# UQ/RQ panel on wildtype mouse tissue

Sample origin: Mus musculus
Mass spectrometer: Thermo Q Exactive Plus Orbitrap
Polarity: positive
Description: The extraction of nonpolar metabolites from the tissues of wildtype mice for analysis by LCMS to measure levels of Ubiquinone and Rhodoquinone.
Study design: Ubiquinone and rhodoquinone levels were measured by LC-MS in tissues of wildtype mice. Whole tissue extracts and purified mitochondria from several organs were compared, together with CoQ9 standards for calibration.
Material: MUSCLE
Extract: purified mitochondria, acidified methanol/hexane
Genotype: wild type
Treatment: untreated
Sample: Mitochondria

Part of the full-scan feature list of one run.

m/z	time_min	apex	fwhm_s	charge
746.560	8.21	1.5e4	12	-
632.649	8.22	1.9e4	7	-
649.443	8.22	1.9e4	5	-
629.507	8.22	1.5e4	3	-
767.536	8.22	1.4e4	1	-
937.696	8.22	1.7e4	2	-
911.713	8.22	2.2e4	1	1
883.677	8.22	1.7e4	1	-
721.500	8.22	1.5e4	12	-
823.783	8.22	1.3e4	3	-
899.751	8.23	2.2e4	6	-
710.511	8.23	2.1e4	18	-
967.757	8.23	1.9e4	1	-
929.189	8.23	1.5e4	5	-
777.587	8.23	1.4e4	2	-
669.420	8.23	2.3e4	1	-
730.561	8.23	2.3e4	3	-
643.521	8.23	1.9e4	10	-
673.536	8.23	1.8e4	1	-
612.505	8.23	1.4e4	29	-
914.727	8.23	1.4e4	1	-
733.554	8.23	1.2e4	1	-
938.727	8.23	1.2e4	2	-
810.551	8.23	2.2e4	61	-
706.510	8.23	1.4e4	3	-
941.715	8.23	1.4e4	3	-
762.563	8.24	1.8e4	5	-
811.565	8.24	1.3e4	1	-
995.760	8.24	1.2e4	2	-
660.494	8.24	2.4e4	14	-
638.604	8.24	2.7e4	1	-
761.577	8.24	1.3e4	9	-
656.527	8.25	1.6e4	7	-
633.464	8.25	1.3e4	1	-
642.513	8.25	2.9e4	18	-
883.651	8.25	1.6e4	1	-
738.542	8.25	1.5e4	5	-
749.538	8.25	1.3e4	2	-
953.783	8.25	1.2e4	3	-
677.481	8.25	1.8e4	5	-
835.570	8.25	1.7e4	3	-
648.464	8.25	1.3e4	3	-
968.757	8.26	1.8e4	2	-
790.586	8.26	1.3e4	10	-
879.618	8.26	1.9e4	2	1
619.427	8.26	1.6e4	1	-
907.659	8.26	1.8e4	3	-
967.747	8.26	2.9e4	7	-
932.871	8.26	2.9e4	14	1
702.536	8.26	2.1e4	29	-
878.832	8.26	2.0e4	6	-
689.534	8.26	1.6e4	4	-
735.537	8.26	1.4e4	4	-
883.789	8.26	1.3e4	1	-
767.534	8.27	1.7e4	9	-
601.475	8.27	2.2e4	7	-
744.582	8.27	1.7e4	105	-
933.690	8.27	1.7e4	10	-
948.284	8.27	1.6e4	6	-
819.602	8.27	1.5e4	1	-
872.742	8.27	1.5e4	3	-
633.450	8.27	1.2e4	1	-
621.443	8.27	3.6e4	89	-
870.705	8.27	2.2e4	2	-
679.483	8.27	3.8e4	190	-
750.532	8.27	2.0e4	2	-
700.559	8.27	1.6e4	5	-
861.605	8.27	1.4e4	1	-
775.579	8.27	1.2e4	5	-
629.509	8.27	1.2e4	1	-
935.832	8.28	2.8e4	3	-
796.546	8.28	1.6e4	3	-
841.678	8.28	1.4e4	5	-
934.880	8.28	2.2e4	4	-
843.680	8.28	1.3e4	2	-
638.604	8.28	3.0e4	1	-
994.765	8.28	1.9e4	11	-
771.627	8.28	1.3e4	2	-
928.758	8.28	1.7e4	3	-
643.518	8.28	1.4e4	5	-
843.693	8.28	1.2e4	1	-
719.550	8.28	1.2e4	2	-
927.769	8.29	4.3e4	11	-
649.452	8.29	2.1e4	1	-
788.609	8.29	1.9e4	15	1
693.471	8.29	1.3e4	6	-
995.760	8.29	1.2e4	5	-
747.535	8.29	1.4e4	11	-
836.573	8.29	1.4e4	1	-
871.719	8.29	2.5e4	7	-
912.701	8.29	1.9e4	1	-
891.682	8.29	1.8e4	1	-
791.558	8.29	1.7e4	8	-
605.420	8.29	1.7e4	3	-
748.550	8.29	1.5e4	2	-
615.482	8.29	1.4e4	80	-
853.737	8.29	1.2e4	3	-
682.485	8.30	2.2e4	29	-
706.514	8.30	1.3e4	2	-
647.457	8.30	1.4e4	2	-
702.526	8.30	2.0e4	5	-
638.604	8.31	3.2e4	2	-
697.648	8.31	1.7e4	1	-
879.811	8.31	1.5e4	4	-
906.866	8.31	3.9e4	30	-
761.587	8.31	1.3e4	1	-
796.543	8.31	1.3e4	1	1
934.883	8.32	2.2e4	5	-
639.607	8.32	1.5e4	3	-
632.638	8.32	1.6e4	1	-
939.724	8.32	1.4e4	3	-
863.624	8.32	1.2e4	2	-
762.561	8.32	1.9e4	27	-
912.717	8.32	1.8e4	1	-
730.560	8.32	1.8e4	2	-
928.762	8.32	1.6e4	2	-
639.618	8.32	1.4e4	3	-
791.560	8.32	1.4e4	2	-
702.520	8.32	2.0e4	1	-
907.654	8.32	2.0e4	1	-
689.532	8.32	1.9e4	2	-
727.465	8.32	1.7e4	6	-
858.667	8.32	1.7e4	8	-
791.550	8.32	1.4e4	2	-
706.508	8.33	1.5e4	5	-
936.840	8.33	1.3e4	2	-
777.589	8.33	1.2e4	1	-
968.740	8.33	1.9e4	1	-
907.847	8.33	1.6e4	5	-
935.867	8.33	1.4e4	5	-
788.613	8.34	2.3e4	2	-
731.486	8.34	1.5e4	2	-
633.462	8.34	1.3e4	7	-
686.426	8.34	3.4e4	6	-
817.448	8.34	2.2e4	16	-
919.718	8.35	4.8e4	19	-
669.426	8.35	2.4e4	16	-
796.526	8.35	2.0e4	4	-
793.598	8.35	1.9e4	14	1
892.686	8.35	1.8e4	14	-
912.713	8.35	1.8e4	3	-
841.678	8.35	1.7e4	3	1
863.615	8.35	1.6e4	14	-
705.514	8.35	1.5e4	6	-
717.558	8.35	1.4e4	13	-
619.438	8.35	1.3e4	3	-
944.725	8.35	1.3e4	8	-
721.498	8.35	1.3e4	6	-
867.689	8.35	3.9e4	18	-
917.704	8.35	3.3e4	10	-
871.726	8.35	3.0e4	1	1
773.434	8.35	2.7e4	5	-
632.648	8.35	2.2e4	34	-
969.743	8.35	2.2e4	11	-
879.811	8.35	2.2e4	2	-
605.538	8.35	2.1e4	8	-
913.718	8.35	2.0e4	6	-
835.574	8.35	1.8e4	2	1
945.726	8.35	1.7e4	10	-
952.784	8.35	1.6e4	4	-
928.747	8.35	1.5e4	5	-
648.480	8.35	1.5e4	1	-
738.542	8.35	1.4e4	15	-
908.678	8.35	1.4e4	5	-
865.662	8.35	1.3e4	6	-
857.659	8.35	1.2e4	3	-
817.471	8.35	2.0e4	1	1
753.520	8.35	1.8e4	1	1
700.559	8.35	1.5e4	4	-
673.526	8.36	1.7e4	6	-
870.711	8.36	2.6e4	32	-
891.687	8.36	2.5e4	6	-
732.557	8.36	2.2e4	33	-
748.552	8.36	2.2e4	9	1
907.662	8.36	2.1e4	2	-
702.535	8.36	1.9e4	7	-
605.418	8.36	1.8e4	4	-
915.702	8.36	1.6e4	8	-
673.538	8.36	1.6e4	3	-
970.741	8.36	1.4e4	7	-
693.470	8.36	1.4e4	4	-
763.555	8.36	1.4e4	4	-
735.541	8.36	1.3e4	2	-
792.591	8.36	2.0e4	5	-
689.525	8.36	1.6e4	7	-
775.586	8.36	1.6e4	2	-
746.566	8.36	1.5e4	1	-
819.594	8.36	1.5e4	8	-
815.649	8.36	1.4e4	6	-
661.501	8.36	2.2e4	3	-
967.740	8.36	1.8e4	2	-
647.467	8.36	1.4e4	6	-
659.519	8.37	1.6e4	3	-
942.717	8.37	1.4e4	1	-
832.633	8.37	1.3e4	6	-
751.525	8.37	2.1e4	2	-
697.664	8.37	1.7e4	4	-
628.606	8.37	1.6e4	7	-
872.735	8.37	1.5e4	7	-
777.579	8.37	1.5e4	5	-
719.541	8.37	1.4e4	6	-
619.430	8.37	1.3e4	1	-
943.720	8.37	2.1e4	17	-
713.443	8.37	1.9e4	28	-
788.606	8.37	1.9e4	6	1
727.461	8.37	1.8e4	16	-
642.513	8.37	2.9e4	12	-
968.752	8.37	1.9e4	8	-
656.529	8.37	1.5e4	10	-
648.466	8.37	1.4e4	2	-
930.866	8.37	1.4e4	2	-
791.557	8.38	1.3e4	2	-
649.443	8.38	1.7e4	8	-
879.814	8.38	3.2e4	1	-
796.526	8.39	1.8e4	6	-
857.663	8.39	1.3e4	2	-
690.525	8.39	1.9e4	61	2
751.525	8.39	1.7e4	2	-
767.528	8.39	1.9e4	3	-
942.728	8.39	1.4e4	12	-
878.826	8.40	5.0e4	11	1
773.444	8.40	2.3e4	1	-
967.730	8.40	1.3e4	1	-
907.873	8.40	1.9e4	2	-
868.693	8.40	1.6e4	1	-
843.683	8.40	1.2e4	5	-
601.468	8.41	2.0e4	21	-
639.606	8.41	1.7e4	4	-
837.593	8.41	1.3e4	3	-
907.846	8.41	1.6e4	1	1
969.741	8.41	1.5e4	5	-
687.548	8.41	1.3e4	10	-
935.874	8.41	1.2e4	2	-
773.435	8.41	2.6e4	3	-
879.614	8.41	2.4e4	3	-
941.722	8.41	2.3e4	14	-
907.667	8.41	2.3e4	5	-
901.757	8.41	2.2e4	8	-
835.566	8.41	1.8e4	3	-
605.416	8.42	1.6e4	3	-
790.582	8.42	1.5e4	4	-
804.608	8.42	1.2e4	12	-
892.691	8.42	1.5e4	3	-
719.550	8.42	1.4e4	6	-
777.578	8.42	1.3e4	1	-
746.553	8.42	1.5e4	1	-
677.488	8.42	1.5e4	2	-
900.756	8.43	4.7e4	12	-
871.725	8.43	2.4e4	1	-
912.706	8.43	2.3e4	2	-
792.595	8.43	2.1e4	2	-
909.678	8.43	1.8e4	2	-
939.721	8.43	1.7e4	3	-
944.720	8.43	1.6e4	2	-
915.689	8.43	1.4e4	1	-
706.507	8.43	1.4e4	4	-
699.406	8.43	1.3e4	6	-
746.562	8.43	1.3e4	3	-
697.662	8.43	1.7e4	1	-
912.720	8.43	1.9e4	1	-
791.555	8.43	1.6e4	7	-
880.622	8.43	1.5e4	1	-
643.514	8.43	1.4e4	2	-
648.468	8.44	1.4e4	5	-
661.502	8.44	1.8e4	2	-
905.834	8.44	1.5e4	4	-
881.795	8.44	1.4e4	2	-
693.467	8.45	1.4e4	2	-
913.726	8.45	1.4e4	1	-
659.519	8.45	1.4e4	2	-
705.511	8.45	1.3e4	15	-
749.547	8.45	1.3e4	6	-
909.799	8.46	1.8e4	2	-
858.661	8.46	1.7e4	3	-
939.730	8.46	1.5e4	6	-
707.488	8.46	1.3e4	4	-
647.467	8.46	1.2e4	3	-
879.811	8.46	2.0e4	4	-
905.641	8.46	1.3e4	1	-
682.485	8.46	2.2e4	50	-
753.512	8.46	1.9e4	9	-
710.511	8.47	2.0e4	8	-
915.705	8.47	1.5e4	3	-
648.478	8.47	1.4e4	1	-
773.446	8.47	2.8e4	1	-
913.714	8.47	2.0e4	2	-
788.613	8.47	1.7e4	5	-
886.706	8.47	1.5e4	5	-
927.740	8.47	1.3e4	1	-
946.724	8.47	1.3e4	12	-
787.586	8.47	1.3e4	1	-
934.692	8.47	1.2e4	4	-
904.851	8.47	2.2e4	5	-
788.605	8.47	1.7e4	3	-
700.559	8.47	1.4e4	9	-
935.892	8.47	1.3e4	1	-
793.594	8.48	2.0e4	5	-
677.486	8.48	1.6e4	3	-
733.544	8.48	1.3e4	5	-
924.755	8.48	2.5e4	7	-
909.663	8.48	2.5e4	2	-
891.691	8.48	2.2e4	2	-
885.677	8.48	2.2e4	3	-
945.720	8.48	1.5e4	2	-
693.473	8.48	1.4e4	3	-
861.599	8.48	1.3e4	4	-
730.562	8.48	2.1e4	10	-
909.814	8.48	1.4e4	3	-
694.490	8.48	1.3e4	4	-
909.655	8.48	2.2e4	2	-
835.574	8.48	2.0e4	9	-
645.508	8.48	1.8e4	8	-
649.437	8.48	1.6e4	1	-
841.675	8.48	1.5e4	5	1
619.434	8.48	1.4e4	3	-
915.690	8.48	1.3e4	1	-
931.684	8.48	1.3e4	3	-
872.739	8.48	1.2e4	3	-
879.621	8.49	2.0e4	3	1
639.605	8.49	1.5e4	3	-
884.774	8.49	2.2e4	2	-
744.581	8.49	1.6e4	6	-
935.877	8.49	1.5e4	3	-
926.762	8.49	1.5e4	3	-
661.508	8.50	2.0e4	3	-
661.501	8.50	2.2e4	5	-
669.420	8.50	1.9e4	1	-
907.872	8.50	1.5e4	1	-
942.732	8.50	1.3e4	1	-
673.526	8.51	1.5e4	8	-
874.792	8.51	1.3e4	2	-
891.691	8.51	2.1e4	2	-
915.704	8.51	1.4e4	4	-
649.449	8.52	1.6e4	2	-
733.545	8.52	1.2e4	9	1
702.535	8.52	1.9e4	4	-
910.679	8.52	1.8e4	1	-
629.505	8.52	1.5e4	7	-
717.559	8.52	1.3e4	2	-
884.797	8.53	1.4e4	2	-
702.518	8.53	1.7e4	1	-
639.616	8.53	1.7e4	6	-
697.649	8.53	2.2e4	8	-
792.592	8.53	2.1e4	9	-
746.559	8.53	1.5e4	11	-
659.518	8.54	1.4e4	3	-
907.680	8.54	1.7e4	1	-
693.472	8.54	1.4e4	2	-
937.712	8.54	2.4e4	19	-
861.592	8.54	1.6e4	2	-
610.615	8.55	4.8e4	102	-
927.728	8.55	1.3e4	1	-
677.482	8.55	1.4e4	6	-
648.466	8.55	1.3e4	5	-
614.488	8.56	3.2e4	20	-
753.513	8.56	1.9e4	8	-
605.531	8.56	1.9e4	12	-
773.434	8.56	3.0e4	18	-
907.665	8.56	2.5e4	6	1
669.427	8.56	2.4e4	5	-
935.708	8.56	2.4e4	14	-
891.684	8.56	2.1e4	5	-
624.603	8.56	1.3e4	21	1
898.744	8.56	2.8e4	5	-
793.598	8.56	1.9e4	2	-
762.848	8.56	1.8e4	15	-
933.693	8.56	1.8e4	19	1
767.530	8.56	1.8e4	13	-
883.645	8.56	1.7e4	1	-
841.665	8.56	1.6e4	2	-
690.524	8.56	1.5e4	5	-
865.667	8.56	1.4e4	11	-
885.685	8.56	2.3e4	6	1
913.719	8.56	2.1e4	8	-
918.703	8.56	1.8e4	5	-
910.680	8.56	1.8e4	3	-
791.550	8.56	1.6e4	6	-
946.720	8.56	1.3e4	3	-
774.449	8.56	1.3e4	5	-
915.702	8.57	1.4e4	1	-
721.499	8.57	1.4e4	3	-
907.851	8.57	1.3e4	3	-
819.590	8.57	1.2e4	5	-
713.446	8.57	1.7e4	3	-
863.617	8.57	1.5e4	8	-
926.758	8.57	1.4e4	3	-
761.579	8.57	1.3e4	5	-
673.536	8.58	1.6e4	2	-
629.498	8.58	1.7e4	1	-
814.644	8.58	1.4e4	5	-
635.463	8.58	3.3e4	52	-
924.762	8.58	2.8e4	4	-
891.688	8.58	2.2e4	1	-
883.664	8.58	2.0e4	1	-
649.438	8.58	1.6e4	1	-
918.693	8.58	1.5e4	1	-
945.724	8.58	1.4e4	7	-
886.693	8.58	1.4e4	3	1
633.640	8.58	1.2e4	21	-
835.571	8.58	1.8e4	3	-
